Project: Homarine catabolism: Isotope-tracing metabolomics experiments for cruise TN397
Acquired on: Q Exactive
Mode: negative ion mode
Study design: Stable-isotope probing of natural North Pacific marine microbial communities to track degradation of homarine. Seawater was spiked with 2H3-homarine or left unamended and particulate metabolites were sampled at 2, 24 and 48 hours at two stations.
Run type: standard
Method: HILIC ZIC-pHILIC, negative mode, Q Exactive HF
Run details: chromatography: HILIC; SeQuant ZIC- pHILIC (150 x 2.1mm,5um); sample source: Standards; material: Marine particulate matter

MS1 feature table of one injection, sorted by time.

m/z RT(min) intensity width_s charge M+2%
251.1052 6.74 5.2e4 5 - -
134.0545 6.74 5.0e4 5 - -
125.0712 6.74 4.7e4 7 - -
137.0711 6.74 4.6e4 8 - -
151.0506 6.74 4.5e4 28 - -
178.0730 6.74 4.5e4 5 - -
78.9178 6.76 3.9e4 13 - -
61.0101 6.79 6.3e4 14 - -
61.0166 6.82 4.6e5 6 - -
169.0977 6.82 1.9e5 81 - -
255.1003 6.85 4.9e4 5 - -
176.0574 6.86 5.1e4 7 - -
115.0059 6.86 4.6e4 33 - -
350.0278 6.86 4.5e4 14 - -
61.0022 6.92 1.6e5 8 - -
61.0050 6.92 5.1e4 10 - -
134.0463 6.95 1.1e5 20 - -
61.0270 6.95 9.6e4 27 - -
194.9057 6.95 5.1e4 17 - -
80.0107 6.95 4.9e4 22 - -
61.0359 6.97 1.5e5 13 - -
84.0444 7.00 5.1e4 10 - -
134.0590 7.00 4.2e4 12 - -
66.0085 7.01 4.7e5 5 - -
159.0670 7.01 4.2e5 4 - -
118.0402 7.01 4.0e5 5 - -
76.9869 7.01 3.3e5 5 - -
65.9974 7.01 2.9e5 9 - -
189.0779 7.01 2.1e5 4 - -
173.0827 7.01 1.9e5 4 - -
162.0779 7.01 1.6e5 5 - -
198.0783 7.01 1.5e5 4 - -
94.0400 7.01 1.3e5 4 - -
174.0780 7.01 1.2e5 11 - -
213.0892 7.01 8.8e4 10 - -
120.0194 7.01 8.7e4 12 - -
203.0936 7.01 7.8e4 8 - -
110.0713 7.01 7.7e4 13 - -
174.0668 7.01 7.2e4 11 - -
93.0193 7.01 6.1e4 5 - -
